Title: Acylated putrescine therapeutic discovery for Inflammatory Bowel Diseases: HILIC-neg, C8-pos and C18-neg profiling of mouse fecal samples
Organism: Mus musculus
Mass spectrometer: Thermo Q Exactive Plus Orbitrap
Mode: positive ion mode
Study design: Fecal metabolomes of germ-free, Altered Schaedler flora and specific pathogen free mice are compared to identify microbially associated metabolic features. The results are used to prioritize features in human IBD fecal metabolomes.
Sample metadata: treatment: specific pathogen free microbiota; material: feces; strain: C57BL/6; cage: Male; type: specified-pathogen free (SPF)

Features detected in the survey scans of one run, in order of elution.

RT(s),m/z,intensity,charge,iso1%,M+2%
504,596.449,1.7e6,-,-,-
504,654.735,1.6e6,-,-,-
504,654.484,1.1e6,2,121,-
504,851.959,9.7e5,-,-,-
504,279.232,8.4e5,1,25,-
504,804.597,3.9e5,-,-,-
504,788.585,1.8e6,3,137,-
504,584.502,1.5e6,1,45,-
504,796.593,1.1e6,1,49,23
504,596.700,8.6e5,-,-,-
504,493.422,8.3e5,1,36,-
504,583.451,5.8e5,1,52,-
504,713.272,5.5e5,-,-,-
504,479.446,3.8e5,1,30,-
505,643.728,2.1e6,-,-,-
505,643.477,1.4e6,1,30,-
505,488.467,5.1e5,1,33,-
505,707.597,4.2e5,-,-,-
505,606.543,3.6e5,1,38,-
505,595.948,1.6e6,-,-,-
505,552.430,5.9e5,-,-,-
505,930.677,3.7e5,-,-,-
505,643.979,1.5e6,-,-,-
505,702.265,7.9e5,-,-,-
506,706.594,1.6e6,-,-,-
506,852.293,1.5e6,3,78,-
506,644.230,9.9e5,-,-,-
506,720.556,5.6e5,1,37,-
506,775.247,5.5e5,-,-,-
506,702.014,5.4e5,2,132,-
506,596.526,5.0e5,1,47,-
506,727.572,4.8e5,-,-,-
506,789.922,4.7e5,-,-,-
506,553.439,4.3e5,-,-,-
506,965.617,4.1e5,1,68,-
506,585.945,4.0e5,-,-,-
506,533.459,3.9e5,-,-,-
506,770.570,3.6e5,1,44,-
506,773.910,2.1e6,1,62,-
506,585.443,1.3e6,-,-,-
506,811.736,4.7e5,-,-,-
506,497.388,4.1e5,-,-,-
506,554.551,3.9e5,-,-,-
506,659.522,3.7e5,1,43,-
506,708.463,3.7e5,-,-,-
506,691.509,1.0e6,-,-,-
506,565.419,6.2e5,-,-,-
506,691.760,5.4e5,-,-,-
506,713.523,4.4e5,-,-,-
507,962.817,2.1e6,1,60,27
507,632.471,1.7e6,2,91,-
507,584.941,1.5e6,-,-,-
507,511.355,1.1e6,1,36,-
507,546.489,6.2e5,1,46,-
507,518.457,5.1e5,1,32,-
507,572.504,4.7e5,1,37,-
507,556.815,4.6e5,-,-,-
507,838.621,3.6e5,-,-,-
507,556.614,3.9e5,-,-,-
507,476.409,3.6e5,-,-,-
507,633.223,1.0e6,-,-,-
507,810.733,5.6e5,-,-,-
507,915.332,3.7e5,3,133,-
508,837.617,1.6e6,-,-,-
508,680.252,1.3e6,1,14,-
508,477.391,1.0e6,1,31,-
508,536.504,9.0e5,1,40,-
508,552.499,7.1e5,-,-,-
508,669.747,7.0e5,-,-,-
508,585.693,6.9e5,-,-,-
508,680.753,4.9e5,-,-,-
508,602.513,4.0e5,1,38,-
508,822.942,1.8e6,3,83,-
508,618.507,1.3e6,1,39,13
508,837.952,1.2e6,-,-,-
508,806.569,1.1e6,1,53,-
508,622.217,1.0e6,-,-,-
508,680.001,9.2e5,-,-,-
508,739.533,7.1e5,-,-,-
508,713.448,4.4e5,3,165,-
508,916.001,4.1e5,-,-,-
508,738.788,3.6e5,-,-,-
508,691.259,8.7e5,-,-,-
508,691.007,6.0e5,-,-,-
508,622.467,5.4e5,-,-,-
508,693.506,3.5e5,-,-,-
508,585.192,1.7e6,-,-,-
508,837.283,9.9e5,1,68,-
508,900.657,3.8e5,3,185,-
509,621.966,1.7e6,-,-,-
509,822.608,1.3e6,1,65,-
509,512.504,7.7e5,-,-,-
509,535.473,6.2e5,-,-,-
509,886.316,6.4e5,1,33,-
509,621.715,2.0e6,-,-,-
509,680.506,9.8e5,-,-,-
509,824.565,6.0e5,1,50,-
509,886.984,3.7e5,-,-,-
509,807.932,1.4e6,-,-,-
509,574.687,1.1e6,-,-,-
509,668.995,9.9e5,2,111,-
509,395.367,7.4e5,-,-,-
509,611.462,4.0e5,-,-,-
510,669.245,1.4e6,-,-,-
510,686.593,1.3e6,1,51,11
510,658.740,8.0e5,-,-,-
510,463.451,7.6e5,1,37,-
510,537.395,5.8e5,1,43,-
510,515.413,5.2e5,1,38,-
510,408.309,5.1e5,-,-,-
510,495.477,4.6e5,-,-,-
510,621.464,1.5e6,-,-,-
510,532.439,1.3e6,1,37,-
510,503.444,4.9e5,-,-,-
510,546.455,3.6e5,-,-,-
510,574.937,5.4e5,-,-,-
510,696.650,6.9e5,1,53,-
510,848.539,4.8e5,1,45,-
510,481.462,3.9e5,-,-,-
511,727.782,3.6e5,-,-,-
511,658.489,1.4e6,-,-,-
511,611.210,9.7e5,-,-,-
511,808.935,7.9e5,-,-,-
511,808.267,2.1e6,1,17,-
511,599.450,1.3e6,2,92,-
511,885.981,5.3e5,-,-,-
511,804.550,3.9e5,1,62,-
512,808.603,1.4e6,-,-,-
512,647.734,7.3e5,-,-,-
512,871.306,6.0e5,3,159,-
512,886.650,5.6e5,-,-,-
512,716.775,5.0e5,-,-,-
512,647.984,4.1e5,-,-,-
512,610.458,1.5e6,2,109,-
512,705.769,6.7e5,-,-,-
512,577.519,5.0e5,-,-,-
512,717.026,4.6e5,-,-,-
512,794.594,4.1e5,-,-,-
512,658.239,1.5e6,-,-,-
512,872.309,4.5e5,-,-,-
513,733.575,5.0e5,-,-,-
513,734.579,3.9e5,-,-,-
513,793.257,1.6e6,3,136,-
513,728.619,1.3e6,1,48,17
513,657.988,1.1e6,1,36,-
513,560.502,6.1e5,-,-,-
513,586.439,5.6e5,1,38,-
513,538.520,2.1e6,1,39,-
514,793.926,1.5e6,-,-,-
514,546.525,1.2e6,1,40,-
514,646.981,1.1e6,-,-,-
514,674.594,8.7e5,-,-,-
514,856.630,7.8e5,3,140,-
514,582.510,4.9e5,1,40,-
514,594.509,4.5e5,1,49,-
514,587.465,4.3e5,1,43,-
514,653.454,1.8e6,1,45,12
514,599.702,1.8e6,2,40,-
514,647.483,1.6e6,-,-,-
514,589.197,1.1e6,-,-,-
514,794.260,8.5e5,-,-,-
514,615.498,6.8e5,1,42,-
514,694.511,6.5e5,2,127,-
514,705.519,4.6e5,2,112,-
514,596.542,4.5e5,-,-,-
514,589.448,4.0e5,-,-,-
514,706.271,3.7e5,-,-,-
514,636.978,5.3e5,-,-,-
515,636.226,1.8e6,2,45,-
515,647.232,1.7e6,-,-,-
515,841.955,8.7e5,3,167,-
515,601.496,5.1e5,-,-,-
515,299.258,4.9e5,1,26,-
515,606.544,4.7e5,-,-,-
515,766.559,4.2e5,1,57,-
515,673.551,3.9e5,1,53,-
515,588.445,1.8e6,2,92,-
515,704.567,1.3e6,1,39,10
515,635.975,1.2e6,2,118,-
515,694.762,9.7e5,2,42,-
515,857.299,8.3e5,-,-,-
515,625.721,7.1e5,-,-,-
515,584.562,6.8e5,1,42,-
515,857.633,5.3e5,-,-,-
515,675.597,4.3e5,-,-,-
515,550.611,3.7e5,-,-,-
515,742.292,3.7e5,-,-,-
515,920.672,3.5e5,-,-,-
515,684.006,8.6e5,-,-,-
515,746.570,8.5e5,1,46,13
515,777.549,7.1e5,1,29,-
515,920.339,4.6e5,-,-,-
515,905.328,3.5e5,-,-,-
516,588.696,2.1e6,-,-,-
516,683.756,9.8e5,-,-,-
516,625.972,3.6e5,-,-,-
516,625.470,1.3e6,-,-,-
516,537.536,7.8e5,1,39,-
516,532.473,5.1e5,-,-,-
516,625.219,1.7e6,-,-,-
